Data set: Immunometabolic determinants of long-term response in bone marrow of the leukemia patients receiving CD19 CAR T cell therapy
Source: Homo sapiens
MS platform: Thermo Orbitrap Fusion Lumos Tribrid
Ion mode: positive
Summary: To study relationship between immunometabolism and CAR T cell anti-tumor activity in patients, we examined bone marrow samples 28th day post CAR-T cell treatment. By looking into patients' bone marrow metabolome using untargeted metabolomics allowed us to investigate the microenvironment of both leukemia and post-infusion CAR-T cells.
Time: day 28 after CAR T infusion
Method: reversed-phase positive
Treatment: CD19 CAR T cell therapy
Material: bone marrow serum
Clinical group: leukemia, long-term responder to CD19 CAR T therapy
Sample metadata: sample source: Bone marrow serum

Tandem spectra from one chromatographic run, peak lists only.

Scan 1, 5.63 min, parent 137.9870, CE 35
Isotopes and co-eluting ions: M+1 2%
{"productMz": [55.0540,55.9341,65.0383,67.0540,78.9494,79.0539,81.0695,95.0851,96.9600,98.1119,110.0595,114.9705,137.9864],
 "relInt": [2,16,2,2,83,2,5,4,16,2,2,100,16]}

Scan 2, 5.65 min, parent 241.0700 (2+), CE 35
{"productMz": [75.0258,84.0805,85.0103,85.0883,86.0961,93.0363,95.0600,100.0086,112.0212,112.0389,125.0039,126.0117,127.0196,140.9990,144.0223,151.1226,152.0158,156.0111,156.0223,161.5247,167.0271,169.0188,176.9327,177.9556,182.0255,183.0332,184.5276,185.0292,194.9433,197.1104,199.9945,200.9693,210.0203,217.9594,227.0055,241.0696],
 "relInt": [23,100,8,33,83,22,5,6,44,8,25,91,41,5,6,5,6,13,7,27,6,5,5,6,23,31,29,6,6,37,6,12,51,6,19,5]}

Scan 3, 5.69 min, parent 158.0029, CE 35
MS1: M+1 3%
{"productMz": [41.0385,42.0338,43.0177,46.0286,55.0540,55.9341,56.9646,60.9862,70.0648,75.9350,78.9967,80.9447,93.9455,97.0072,102.0912,106.9915,112.0751,114.9708,116.9617,116.9659,120.0233,125.0021,140.0233],
 "relInt": [2,1,2,1,1,1,2,9,2,4,48,4,3,100,1,25,1,1,1,5,2,28,1]}

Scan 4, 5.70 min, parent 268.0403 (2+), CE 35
{"productMz": [75.0258,76.0212,80.0491,85.0103,86.9895,105.0001,111.0185,112.0211,112.0389,113.0290,122.0266,125.0038,126.0116,126.0368,140.9987,141.0478,144.0222,152.0159,156.0221,157.0187,169.0423,181.5309,182.0251,183.0330,185.5352,190.5360,198.8992,201.0434,211.9941,213.0321,216.8904,226.8946,227.0230,244.8856,245.2289,259.0312],
 "relInt": [7,38,17,28,9,19,8,11,62,36,97,38,100,25,7,10,16,8,10,21,10,7,8,24,15,11,12,22,11,8,18,14,21,13,10,13]}

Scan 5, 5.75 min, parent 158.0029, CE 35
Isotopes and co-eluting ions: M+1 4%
{"productMz": [41.0385,42.0337,43.0177,55.9341,56.9646,60.9862,67.0539,70.0649,75.9351,78.9967,80.9447,93.9457,95.0851,97.0072,106.9916,114.9706,116.9658,120.0231,125.0021,130.0646],
 "relInt": [1,1,2,2,3,9,2,2,4,43,4,2,2,100,24,2,6,2,22,6]}

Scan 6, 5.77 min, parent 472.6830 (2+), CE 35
{"productMz": [84.0442,85.0283,87.0551,88.0391,102.0548,129.1020,130.0497,130.0648,159.0915,169.0605,178.2866,185.0557,187.0712,205.0816,212.0661,214.1184,226.0821,230.0770,240.1341,241.0816,244.0926,268.1289,298.1037,327.0931,337.1504,344.1193,354.1766,359.1192,382.1717,417.6487,426.1099,426.6541,497.1982,611.2409,740.2832,741.2842],
 "relInt": [92,8,11,8,100,5,16,6,16,12,8,4,50,5,5,6,5,12,30,9,7,10,4,5,12,5,5,7,14,5,4,7,15,7,18,7]}

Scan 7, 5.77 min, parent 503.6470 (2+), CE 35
{"productMz": [84.0440,102.0545,130.0493,149.6025,149.6127,149.6226,169.0601,187.0707,240.1337,241.0813,268.1284,298.1024,337.0874,337.1497,347.0824,382.1716,401.6092,443.1250,452.1324,457.1247,457.6240,466.1300,466.6302,468.1183,476.6299,477.1253,477.6237,485.6351,486.1346,494.6405,495.1412,503.6452,607.1102,619.1367,637.1472,655.1571],
 "relInt": [100,93,14,12,17,12,12,49,28,16,11,14,19,15,12,14,13,10,17,29,18,22,17,13,25,36,21,65,47,74,41,32,15,10,14,19]}

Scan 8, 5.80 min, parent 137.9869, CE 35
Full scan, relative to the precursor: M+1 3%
{"productMz": [41.0384,43.0177,55.9342,61.9468,65.0383,67.0540,78.9494,79.0539,81.0696,82.0731,95.0852,95.8759,96.9600,110.0595,114.9705,137.9864],
 "relInt": [2,2,27,3,4,3,100,2,7,3,2,2,31,4,77,15]}

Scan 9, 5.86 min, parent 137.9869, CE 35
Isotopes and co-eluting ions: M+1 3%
{"productMz": [40.9182,55.0539,55.9341,57.8881,65.0384,67.0540,78.9494,81.0695,92.0491,93.0695,95.0853,96.9599,110.0598,114.9705,137.9863],
 "relInt": [2,2,29,2,2,2,93,7,2,2,3,20,5,100,18]}

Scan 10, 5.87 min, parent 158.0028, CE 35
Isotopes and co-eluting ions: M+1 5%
{"productMz": [41.0385,42.0336,43.0177,43.9818,46.0286,55.0176,55.0540,55.9342,56.0490,56.9646,57.0696,58.0649,60.9862,63.0018,67.0539,70.0648,70.9417,74.9370,75.9350,78.9967,80.9447,81.0010,92.0102,93.9459,95.0851,97.0072,97.8547,106.9915,116.9657,125.0020],
 "relInt": [2,2,2,1,2,2,2,2,1,4,3,4,15,2,2,5,1,1,7,77,6,1,1,2,4,100,1,39,5,26]}

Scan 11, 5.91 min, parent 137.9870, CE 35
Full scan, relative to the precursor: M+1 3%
{"productMz": [40.9626,55.0177,55.9341,61.8869,65.0383,67.9130,78.9494,81.0696,88.1041,92.0574,95.0854,96.9600,114.9705,118.9853,137.9863],
 "relInt": [2,4,23,2,4,3,100,6,2,3,3,18,60,2,11]}

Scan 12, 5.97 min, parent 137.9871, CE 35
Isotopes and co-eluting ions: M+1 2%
{"productMz": [49.9708,52.9073,55.0541,55.9342,65.0384,67.0540,69.9792,78.9494,80.0492,81.0695,92.0492,92.0571,95.0852,96.9600,110.0598,113.1478,114.9705,137.9864],
 "relInt": [1,2,2,25,2,4,1,72,2,4,2,2,3,15,3,1,100,18]}

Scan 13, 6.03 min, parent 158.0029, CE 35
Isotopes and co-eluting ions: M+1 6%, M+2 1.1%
{"productMz": [41.0384,42.0336,43.0177,46.0286,55.0540,55.9342,56.9646,57.0696,58.0649,60.9862,69.0697,70.0649,72.9368,74.9372,75.9350,78.9967,80.9447,93.9457,95.0853,97.0072,102.0127,106.9915,112.1117,114.9708,116.9615,116.9658,120.0230,120.0274,125.0021,148.0183],
 "relInt": [2,2,2,1,1,2,3,2,1,9,3,3,1,2,5,45,3,2,2,100,2,24,3,1,2,4,4,1,28,2]}

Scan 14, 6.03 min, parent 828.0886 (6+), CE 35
{"productMz": [106.0494,129.1017,178.2866,213.0864,226.1182,240.1340,244.1286,313.1869,544.2081,619.3041,745.1374,769.3909,769.6407,769.8931,773.6464,773.8975,774.1484,798.4127,818.2444,819.6814,820.5862,824.9194,825.0883,825.2504,825.4185,826.1826,826.4304,828.0897,830.9048,831.4053,919.0713,935.9740,936.4730,950.8155,993.5058,1005.4447],
 "relInt": [1,10,1,1,3,2,1,1,1,1,1,1,1,1,1,2,2,1,1,1,1,2,1,1,1,1,2,100,3,3,1,2,1,1,2,1]}

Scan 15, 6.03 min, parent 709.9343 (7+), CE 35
{"productMz": [106.0493,129.1017,149.6061,149.6164,226.1179,635.3238,635.5237,655.7460,655.9467,656.1469,656.3495,661.3463,661.5458,661.7465,661.9463,695.0703,695.2141,707.2169,707.3621,707.5050,707.6459,707.7906,709.9338,769.3883,773.8942,810.4144,810.5809,810.7477,810.9152,811.0823,822.4009,826.1785,826.4315,830.9030,831.4045,831.9069],
 "relInt": [8,18,3,4,4,3,3,6,4,6,5,6,7,3,3,3,4,4,5,9,5,5,100,3,3,8,13,10,9,6,3,3,3,6,7,3]}

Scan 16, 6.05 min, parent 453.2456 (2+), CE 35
{"productMz": [86.0963,102.0548,115.0865,116.0704,120.0806,121.0839,129.1021,157.1333,158.0922,173.0919,175.1188,185.1283,201.0867,233.1647,234.1680,243.1450,257.1606,261.1595,262.1628,283.1036,314.1823,332.1965,354.1766,371.2032,379.7108,388.2296,428.2245,445.2511,446.2538,453.2450,461.2388,574.2930,575.2954,645.3298,646.3325,758.4125],
 "relInt": [32,3,2,2,100,7,4,2,5,4,10,2,4,60,7,4,2,28,4,2,2,5,2,2,2,3,2,22,4,17,2,13,3,40,14,2]}

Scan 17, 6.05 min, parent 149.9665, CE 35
{"productMz": [42.0337,45.0334,50.0237,60.9862,65.0069,65.0384,66.0418,78.9969,79.0540,88.0391,95.0488,97.0070,99.0030,105.0331,107.0726,108.0805,122.0188,137.8972],
 "relInt": [100,85,35,49,39,43,46,53,42,67,40,36,74,34,59,83,72,35]}

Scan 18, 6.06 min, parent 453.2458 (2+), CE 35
{"productMz": [86.0963,87.0996,102.0548,116.0704,120.0806,121.0839,129.1020,157.1333,158.0922,173.0919,175.1188,176.1225,201.0867,233.1648,234.1680,235.1712,243.1452,257.1606,261.1595,262.1628,332.1964,333.2000,380.2127,388.2296,445.2511,446.2541,447.2559,454.7492,574.2936,575.2958,576.2983,645.3303,646.3330,647.3355,648.3381,759.4141],
 "relInt": [36,5,2,3,100,25,5,2,6,4,9,2,4,49,26,2,3,2,25,14,4,3,2,2,16,14,3,3,6,9,2,17,34,11,2,2]}

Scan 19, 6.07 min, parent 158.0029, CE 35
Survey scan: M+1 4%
{"productMz": [41.0384,42.0337,43.0177,55.0540,55.9342,56.9646,57.0697,58.0649,60.9862,67.0540,70.0648,74.9371,75.9351,78.9967,80.9446,93.9455,95.0852,97.0072,106.9916,112.1117,116.9615,116.9658,120.0231,125.0021,130.0071,148.0182],
 "relInt": [2,1,2,2,2,2,1,2,9,1,3,1,6,47,3,2,4,100,25,2,2,4,6,29,2,1]}

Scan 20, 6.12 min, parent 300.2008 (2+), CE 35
{"productMz": [81.0695,84.0805,85.0645,87.0438,89.0594,99.0437,102.0911,114.5648,115.0386,123.1164,133.0855,143.0937,143.5957,145.0491,151.0960,159.0647,177.1117,193.1380,193.6395,195.1223,202.1068,216.1226,227.1390,239.1484,245.1491,250.1539,283.1746,300.1987,345.2374],
 "relInt": [2,2,3,2,95,2,2,2,1,4,52,11,1,2,1,2,15,12,1,4,4,5,1,4,2,5,100,9,1]}

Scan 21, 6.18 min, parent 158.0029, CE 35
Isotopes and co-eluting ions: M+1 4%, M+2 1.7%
{"productMz": [42.0337,43.0177,46.0287,55.0541,55.9342,56.9646,57.0697,58.0649,60.9862,70.0649,75.9351,78.9967,80.9447,84.0804,93.9458,95.0852,97.0072,99.0116,102.0127,106.9915,116.9618,116.9660,120.0232,125.0021,130.0078],
 "relInt": [2,3,1,1,1,3,1,1,10,2,6,41,4,1,2,5,100,1,1,24,1,2,3,25,2]}

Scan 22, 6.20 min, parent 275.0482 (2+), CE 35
{"productMz": [66.0335,76.0213,80.0492,85.0103,86.9896,97.0103,105.0001,107.0601,112.0212,112.0390,113.0290,122.0267,124.0213,125.0039,126.0117,139.0321,140.9987,144.0223,149.6110,152.0161,156.0223,157.0188,167.0270,181.5311,182.0255,184.0424,192.5431,197.5441,199.0532,201.0437,209.0124,227.0483,241.0387,269.9998,285.0109,317.0372],
 "relInt": [6,39,14,38,8,6,20,8,13,76,32,100,11,38,69,6,8,11,6,9,10,13,21,24,6,9,16,18,15,10,8,26,19,6,8,14]}

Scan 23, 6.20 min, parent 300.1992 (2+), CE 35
{"productMz": [67.0540,79.0539,81.0696,84.0805,89.0594,95.0852,99.0437,102.0910,103.0943,111.0186,115.0386,123.1164,124.1198,128.1066,133.0856,145.0492,159.0647,164.6090,176.0914,178.2844,193.0173,193.1380,193.6397,202.1069,206.1457,216.1225,217.1260,234.1773,242.1378,253.0384,283.1745,300.1984,302.1958,324.2164,345.2377,416.2278],
 "relInt": [3,2,20,13,4,4,10,100,3,4,8,48,2,5,3,10,17,2,3,3,3,92,14,38,4,35,2,3,2,3,5,77,16,5,4,6]}

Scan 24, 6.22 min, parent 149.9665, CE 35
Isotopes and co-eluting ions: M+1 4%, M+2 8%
{"productMz": [42.0117,42.0336,45.0333,48.0095,65.0383,66.0417,67.0540,91.0539,91.9567,97.0073,99.0030,105.0331,107.0726,108.0805,121.0879,122.0188,132.8407],
 "relInt": [28,64,58,31,31,39,36,100,31,43,73,41,43,77,39,68,30]}

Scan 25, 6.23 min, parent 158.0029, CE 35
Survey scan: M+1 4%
{"productMz": [41.0384,43.0178,46.0285,56.9645,57.0696,58.0649,60.9862,67.0539,70.0648,74.9373,75.9351,78.9967,80.9447,93.9455,95.0853,97.0072,102.0127,106.9915,116.9659,120.0232,125.0021,130.0075,148.0183],
 "relInt": [2,2,2,4,1,2,8,2,3,1,6,43,4,2,3,100,2,25,3,4,29,1,2]}

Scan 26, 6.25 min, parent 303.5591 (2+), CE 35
{"productMz": [76.0213,80.0492,85.0104,97.0104,107.0600,112.0212,112.0391,113.0291,116.0162,124.0214,125.0040,126.0118,139.0321,140.9990,144.0112,144.0228,149.5982,149.6079,149.6182,149.6276,152.0162,162.0217,167.0272,179.0484,184.0423,192.5432,197.5444,199.0531,201.0440,208.8827,209.0129,227.0487,240.0315,241.0391,317.0374,384.0798],
 "relInt": [100,9,30,4,6,9,18,25,40,7,16,37,6,7,23,7,8,16,14,9,9,68,18,51,6,22,7,11,12,8,5,26,4,10,7,10]}

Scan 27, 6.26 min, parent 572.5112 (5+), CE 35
{"productMz": [155.0813,169.1332,173.1282,197.1281,201.1230,228.1343,254.1495,428.2499,455.7527,456.2512,509.2667,509.6005,509.9340,607.6630,607.9974,608.3314,626.6700,627.0039,627.3379,650.3485,714.8690,715.3710,716.7143,717.0482,717.3822,763.3954,763.8968,764.3969,764.8967,768.4221,812.9297,813.4311,813.9312,839.4581,911.4930,940.0019],
 "relInt": [11,19,38,13,23,14,10,10,13,15,25,21,14,28,36,22,18,24,12,11,20,12,10,12,13,100,81,46,11,9,23,18,12,9,15,10]}

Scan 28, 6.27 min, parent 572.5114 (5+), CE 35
{"productMz": [155.0809,169.1328,173.1278,178.2888,197.1277,201.1227,228.1337,254.1492,384.7155,428.2496,455.7524,456.2507,509.2661,509.6005,509.9346,607.6633,607.9975,608.3307,608.6641,626.6700,627.0040,627.3374,650.3478,714.8692,715.3712,716.7141,717.0486,717.3807,763.3958,763.8972,764.3976,764.8973,812.9305,813.4319,910.9902,911.4947],
 "relInt": [15,23,37,18,14,26,13,12,10,10,14,17,26,22,10,37,31,21,12,24,18,15,11,17,15,13,16,10,100,89,55,21,21,20,11,11]}

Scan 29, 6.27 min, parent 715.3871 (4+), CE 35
{"productMz": [155.0809,169.1327,173.1279,197.1277,201.1227,228.1336,428.2486,455.7520,491.2710,519.7818,607.6631,607.9973,608.3320,626.6702,715.3808,763.3960,763.8973,764.3978,764.8982,811.0989,811.4329,811.7662,812.9309,813.4319,886.8072,887.1416,887.4766,910.9907,911.4929,911.9916,912.4945,939.5000,940.0024,940.5027,941.0018,975.5240],
 "relInt": [16,28,54,17,41,19,17,21,16,16,36,37,24,21,32,100,75,45,16,25,30,32,33,23,19,26,22,73,86,45,26,51,47,29,18,20]}

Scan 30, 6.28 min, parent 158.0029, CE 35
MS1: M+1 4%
{"productMz": [41.0385,42.0336,42.9246,43.0177,45.0095,46.0287,49.9668,55.9341,56.9646,57.0698,58.0650,60.0442,60.9862,63.0019,67.0540,69.0696,70.0649,74.9373,75.9351,78.9967,80.9447,82.0146,83.0579,93.9455,95.0852,97.0072,98.9554,106.9916,116.9615,116.9658,125.0021,130.0071],
 "relInt": [3,3,1,4,1,2,2,3,4,2,2,2,25,3,4,2,3,3,12,100,8,1,1,5,8,91,2,49,3,5,21,2]}

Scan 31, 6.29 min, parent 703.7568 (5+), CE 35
{"productMz": [121.0280,126.0545,138.0544,149.6030,149.6137,149.6234,173.1280,186.0757,201.1227,204.0860,228.1339,274.0913,275.0949,292.1022,607.6628,607.9973,715.6389,715.8854,763.3954,763.8979,764.3967,766.6553,811.4312,910.9895,911.4927,911.9941,939.4987,940.0021,940.4996,953.5126,953.8452,954.1804,954.5142,954.8452,1216.1381,1216.6462],
 "relInt": [14,22,15,18,27,19,29,30,31,42,13,100,13,28,15,21,13,15,25,38,21,13,15,28,33,16,18,23,13,24,49,65,36,18,17,21]}

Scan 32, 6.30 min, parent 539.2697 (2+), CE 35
{"productMz": [86.0962,120.0806,121.0838,127.0500,129.1020,158.0921,173.0555,175.1188,233.1647,243.1450,261.1594,274.1183,314.1823,320.1238,321.1270,387.2023,388.2300,405.2129,428.2246,433.2076,445.2513,446.2538,453.2451,453.7465,476.2498,504.2444,530.2639,530.7652,539.2690,574.2933,575.2957,633.2869,645.3302,646.3330,758.4136,759.4164],
 "relInt": [10,100,5,4,3,4,3,9,7,3,4,4,2,26,3,3,5,5,2,9,31,4,8,3,3,8,5,2,9,33,7,4,61,14,10,4]}

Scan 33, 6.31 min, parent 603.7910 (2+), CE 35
{"productMz": [86.0963,88.0391,102.0548,120.0806,129.1021,158.0922,169.0605,175.1188,233.1649,235.1077,243.1450,284.0876,302.0983,370.1603,388.2301,403.1610,421.1717,431.1558,445.2514,446.2540,449.1663,516.2448,534.2559,544.2396,562.2502,574.2936,575.2963,594.7859,603.7908,615.2767,633.2867,645.3306,646.3332,758.4139,759.4169,905.4821],
 "relInt": [6,7,5,62,4,6,11,15,6,8,4,21,13,4,5,16,8,16,41,6,5,6,4,14,10,40,8,4,59,7,4,100,24,27,8,5]}

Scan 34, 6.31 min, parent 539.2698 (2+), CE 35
{"productMz": [86.0961,120.0804,121.0837,149.5823,149.5912,149.6007,149.6106,149.6208,149.6307,158.0917,173.0554,175.1186,233.1649,234.1679,243.1450,261.1589,320.1237,321.1268,388.2304,405.2130,433.2079,434.2110,445.2513,446.2537,453.7472,504.2456,505.2472,530.7657,574.2932,575.2961,576.2989,645.3301,646.3331,647.3355,758.4132,759.4172],
 "relInt": [12,100,23,3,3,8,13,11,7,3,4,9,6,3,4,3,23,10,5,3,5,7,23,14,7,3,5,4,17,24,6,27,45,10,3,7]}

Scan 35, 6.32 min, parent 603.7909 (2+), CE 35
{"productMz": [86.0963,88.0392,102.0548,120.0806,121.0840,158.0923,169.0606,175.1189,233.1650,235.1077,284.0877,285.0908,302.0983,403.1612,404.1643,421.1720,431.1561,432.1591,445.2517,446.2544,544.2400,545.2429,562.2506,563.2537,574.2939,575.2968,576.2990,595.2870,605.2953,616.2798,645.3311,646.3337,647.3362,758.4146,759.4169,760.4195],
 "relInt": [10,13,8,100,19,11,18,26,7,12,34,10,20,17,11,8,16,11,53,32,13,14,10,10,42,38,8,9,16,9,85,97,23,19,36,9]}

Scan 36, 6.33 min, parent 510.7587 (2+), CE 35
{"productMz": [86.0963,120.0806,129.1020,130.0650,157.1333,158.0923,175.0865,175.1188,185.1283,190.0861,201.0868,217.0970,235.1076,236.1109,243.1454,263.1024,264.1057,283.1035,354.1769,376.1863,377.1894,379.7111,380.2124,388.2299,428.2249,445.2515,446.2542,447.2235,510.7588,574.2935,575.2964,576.2654,645.3304,646.3332,758.4138,759.4165],
 "relInt": [34,23,4,4,6,6,10,12,5,3,3,4,100,10,4,52,5,3,3,23,4,11,4,4,3,38,6,8,6,37,9,3,55,14,18,6]}

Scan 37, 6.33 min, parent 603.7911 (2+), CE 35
{"productMz": [86.0961,88.0391,120.0803,121.0836,158.0917,169.0603,175.1183,178.2833,178.2911,229.9637,262.3502,274.2682,284.0869,285.0905,302.0985,388.2311,403.1599,404.1633,427.5549,431.1561,445.2511,446.2538,447.2567,527.9006,562.2503,574.2937,575.2971,576.2983,605.2935,635.2894,645.3301,646.3326,647.3355,759.4149,760.4144,1060.3186],
 "relInt": [10,10,98,26,12,20,22,9,18,9,10,9,26,12,24,12,11,17,9,16,38,32,18,9,11,37,31,25,42,9,56,100,76,27,31,10]}

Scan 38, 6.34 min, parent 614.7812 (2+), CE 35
{"productMz": [102.0544,116.0700,120.0803,129.1019,158.0920,169.0602,175.1182,178.2891,233.1646,284.0876,302.0972,324.0797,403.1616,407.2002,445.2497,455.2259,464.2354,464.7367,550.2598,550.7603,578.2915,596.7693,597.2633,605.7749,606.2736,607.2825,614.7806,626.2946,650.2832,673.2914,720.3659,725.3567,726.3596,763.3766,867.4265,905.4822],
 "relInt": [1,1,3,1,1,1,3,5,1,1,1,2,1,1,2,1,5,2,4,3,1,1,1,7,5,1,100,1,1,1,1,1,1,1,1,1]}

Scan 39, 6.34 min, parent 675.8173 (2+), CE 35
{"productMz": [102.0548,117.0657,120.0806,145.0606,158.0923,175.1189,187.0713,243.1452,244.0928,274.1032,284.0877,388.2303,428.1411,445.2516,446.1518,446.2542,574.2941,575.2094,575.2966,593.2203,603.7913,645.3311,646.3340,666.8128,667.3141,675.8177,688.2927,706.3036,758.4146,759.4171,777.3403,905.4823,906.4856,1020.5093,1077.5304,1078.5326],
 "relInt": [9,4,13,9,3,8,8,3,3,6,3,3,5,20,7,3,16,4,3,4,3,41,9,6,5,100,3,6,23,6,3,13,6,3,7,3]}

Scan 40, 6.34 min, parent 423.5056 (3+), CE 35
{"productMz": [102.0545,120.0803,129.1017,149.6104,149.6207,158.0918,169.0602,175.1185,185.1028,194.6183,274.1867,300.6040,309.6089,316.1027,327.1167,331.2083,336.1221,336.6230,388.2296,399.4913,401.6694,403.1603,405.4948,405.8285,406.1625,411.4982,411.8323,412.1662,417.5010,417.8363,445.2512,447.0778,492.0988,556.2827,560.1611,677.2033],
 "relInt": [18,63,8,11,10,8,13,29,18,10,12,11,14,13,10,24,30,11,31,8,14,8,33,21,9,100,65,27,17,10,43,9,8,31,14,8]}
